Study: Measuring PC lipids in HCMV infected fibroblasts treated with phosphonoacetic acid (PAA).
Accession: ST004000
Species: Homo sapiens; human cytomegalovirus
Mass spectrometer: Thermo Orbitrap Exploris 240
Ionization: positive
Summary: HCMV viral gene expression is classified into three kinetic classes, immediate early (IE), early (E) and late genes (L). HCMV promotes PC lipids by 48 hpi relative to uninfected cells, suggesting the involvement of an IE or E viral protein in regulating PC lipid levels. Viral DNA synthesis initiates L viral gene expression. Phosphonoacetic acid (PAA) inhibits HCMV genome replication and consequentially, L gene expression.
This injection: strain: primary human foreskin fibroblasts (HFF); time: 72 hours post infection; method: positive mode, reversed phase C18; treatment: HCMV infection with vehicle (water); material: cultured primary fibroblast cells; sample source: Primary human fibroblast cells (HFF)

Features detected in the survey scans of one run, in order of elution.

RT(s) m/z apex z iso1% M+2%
401 610.624 1.5e6 1 44 -
401 907.528 1.2e6 1 55 -
401 429.089 1.1e6 1 38 -
403 766.560 1.8e6 1 62 -
403 771.515 1.3e6 1 50 -
404 692.522 4.6e6 1 46 12
404 931.528 1.4e6 1 54 -
405 904.591 1.1e7 1 57 -
405 909.546 4.9e6 1 54 -
405 887.564 3.1e6 1 47 -
405 627.534 2.8e6 1 58 -
406 754.538 3.9e6 1 46 -
406 752.520 2.0e6 - - -
407 730.538 3.3e7 1 46 -
407 700.572 2.1e7 1 41 11
407 722.553 9.7e6 1 48 12
407 682.561 3.9e6 1 35 -
407 801.692 3.6e6 1 55 12
407 759.646 2.2e6 1 72 -
407 738.528 2.1e6 1 48 -
407 773.661 1.8e6 1 43 -
407 787.677 1.2e6 1 61 -
407 520.509 1.0e6 1 39 -
408 1425.122 2.2e6 1 73 49
408 804.552 1.8e6 1 60 -
409 703.575 2.9e8 1 43 11
409 741.530 3.4e6 1 60 -
409 1406.143 1.5e6 1 89 -
409 1138.754 1.3e6 1 75 -
409 726.058 1.2e6 - - -
409 792.575 9.4e5 - - -
409 930.606 9.0e5 1 63 -
410 725.557 2.3e7 1 46 9
410 718.538 1.4e7 1 44 -
410 784.510 1.3e6 - - -
410 733.546 1.0e6 - - -
411 861.532 2.3e6 1 54 -
414 492.477 3.6e6 1 35 -
414 510.488 2.0e6 1 48 -
415 810.528 9.4e5 - - -
417 864.495 9.5e5 1 61 -
418 729.591 2.9e6 1 52 -
418 702.588 1.1e6 - - -
419 706.538 6.3e7 1 45 11
419 728.520 3.8e6 1 44 -
419 736.585 1.5e6 1 44 -
419 712.488 1.1e6 1 53 -
420 727.572 2.2e6 - - -
420 1194.817 8.9e5 1 94 -
421 240.269 2.0e7 1 19 -
422 911.562 2.5e6 - - -
422 637.625 1.2e6 - - -
422 764.574 8.6e5 - - -
423 906.606 1.4e7 1 60 -
423 882.606 9.8e6 1 48 16
423 605.550 5.5e6 1 52 -
423 518.493 5.4e6 1 36 -
423 629.550 4.9e6 1 48 -
423 536.503 4.4e6 1 53 -
423 865.579 4.0e6 - - -
423 889.579 3.8e6 1 50 -
423 887.561 1.8e6 1 52 -
423 795.572 1.0e6 - - -
424 705.591 3.5e7 1 48 10
424 756.554 2.5e7 1 47 -
424 690.507 6.1e6 1 44 -
424 762.528 4.5e6 - - -
424 836.544 3.4e6 - - -
424 1237.814 3.4e6 1 58 40
424 1438.085 1.4e6 1 63 54
424 558.486 1.3e6 - - -
424 1466.910 1.3e6 - - -
425 764.522 2.2e7 1 57 17
425 717.590 1.1e7 1 42 12
425 744.554 1.1e7 1 55 16
425 1464.100 8.4e6 1 96 51
425 788.544 4.9e6 1 51 -
425 812.543 3.7e6 - - -
425 890.510 3.5e6 1 74 -
425 776.545 2.0e6 1 54 -
425 786.503 1.8e6 - - -
425 722.562 1.4e6 - - -
426 732.553 7.5e8 1 47 11
426 754.535 4.3e7 1 52 -
426 716.522 3.8e7 1 46 -
426 720.554 1.1e7 - - -
426 369.352 8.3e6 1 35 -
426 770.509 5.3e6 1 60 13
426 770.569 4.6e6 1 35 -
426 776.591 4.3e6 1 49 -
426 738.504 2.9e6 1 46 -
426 778.536 2.5e6 1 31 -
426 794.570 2.4e6 - - -
426 792.611 2.0e6 1 40 -
426 762.601 1.8e6 1 64 -
426 1448.069 1.5e6 1 67 -
426 1488.097 1.4e6 - - -
426 769.558 1.1e6 - - -
426 839.514 1.1e6 - - -
426 828.551 9.2e5 - - -
426 833.674 8.4e5 - - -
427 740.522 3.8e7 1 46 14
427 722.512 6.1e6 1 45 -
427 814.559 5.4e6 1 54 -
427 932.621 2.9e6 1 74 -
427 763.532 2.9e6 - - -
427 762.503 2.7e6 1 26 -
427 1285.812 2.1e6 - - -
427 837.547 1.5e6 - - -
427 554.514 1.5e6 - - -
427 755.038 1.4e6 - - -
427 972.734 1.2e6 - - -
428 806.569 1.6e7 1 55 -
428 1263.830 1.2e7 1 74 36
428 1490.114 2.6e6 1 79 -
428 838.559 2.6e6 1 67 -
428 1473.073 9.5e5 1 63 -
429 266.284 1.4e7 1 20 -
429 908.622 4.2e6 1 52 -
429 506.493 2.9e6 - - -
429 524.503 2.3e6 - - -
429 891.594 1.3e6 - - -
429 631.565 1.2e6 - - -
429 920.622 1.0e6 - - -
430 413.266 2.8e6 - - -
430 268.300 1.9e6 - - -
432 790.537 3.5e6 1 60 -
433 780.552 8.5e6 - - -
433 721.557 5.0e6 - - -
433 796.526 1.6e6 - - -
434 758.569 2.0e8 1 46 12
434 782.569 6.8e7 1 50 -
434 766.538 2.0e7 1 54 -
434 804.551 3.8e6 1 37 -
434 916.526 1.6e6 1 46 -
434 842.626 1.3e6 1 46 -
434 820.524 9.1e5 - - -
435 536.165 3.2e6 1 51 32
435 788.519 2.6e6 1 59 -
436 832.585 7.0e6 1 63 -
436 781.556 4.6e6 - - -
436 813.545 2.3e6 - - -
437 674.512 1.9e6 1 59 -
437 728.603 1.7e6 1 51 -
437 750.586 8.7e5 1 50 -
438 790.559 1.6e7 1 49 -
438 690.543 2.8e6 1 51 -
438 526.292 1.5e6 1 30 -
438 834.524 9.3e5 - - -
438 841.579 8.7e5 - - -
440 746.569 5.4e7 1 43 12
440 808.585 4.4e7 1 52 -
440 731.606 1.4e7 1 45 13
440 502.293 6.1e6 1 25 -
440 778.535 2.5e6 1 60 -
440 753.588 1.3e6 - - -
440 692.559 4.8e6 1 45 -
440 830.567 2.2e6 1 45 -
440 840.575 1.9e6 - - -
440 692.523 9.8e5 1 41 -
442 748.528 1.1e7 1 51 11
442 770.510 2.5e6 1 43 -
444 520.509 4.9e7 1 40 7
444 538.519 4.7e7 1 39 8
444 639.640 1.2e7 1 47 9
444 625.624 8.4e6 1 52 10
444 1098.014 5.0e6 1 86 -
444 746.510 4.9e6 1 46 -
444 560.501 4.7e6 1 42 -
444 611.608 4.4e6 1 47 -
444 597.593 3.2e6 1 39 -
444 582.557 2.9e6 1 40 -
444 1076.032 2.3e6 1 80 -
444 950.778 1.5e6 1 68 -
444 502.498 1.3e6 1 32 -
444 576.475 1.2e6 - - -
445 724.528 3.6e7 1 51 12
445 794.627 5.8e6 1 56 16
446 772.585 2.6e7 1 54 17
446 680.480 1.4e7 1 46 13
446 716.559 7.3e6 1 47 -
446 742.538 4.3e6 1 46 -
446 1200.965 2.5e6 1 81 -
446 700.528 1.9e6 1 49 -
446 1443.063 1.1e6 - - -
446 577.519 9.8e5 - - -
446 1132.771 9.5e5 - - -
447 764.574 8.2e7 1 52 18
447 750.559 5.7e7 1 49 13
447 663.453 4.0e7 1 50 11
447 718.538 3.8e7 1 45 -
447 722.527 1.5e7 1 55 -
447 736.543 1.3e7 1 51 16
447 774.543 5.1e6 1 52 15
447 740.520 4.0e6 1 50 -
447 707.491 2.0e6 - - -
447 778.590 1.7e6 - - -
447 778.556 1.5e6 1 79 -
447 1342.927 1.4e6 1 120 -
447 779.593 1.3e6 - - -
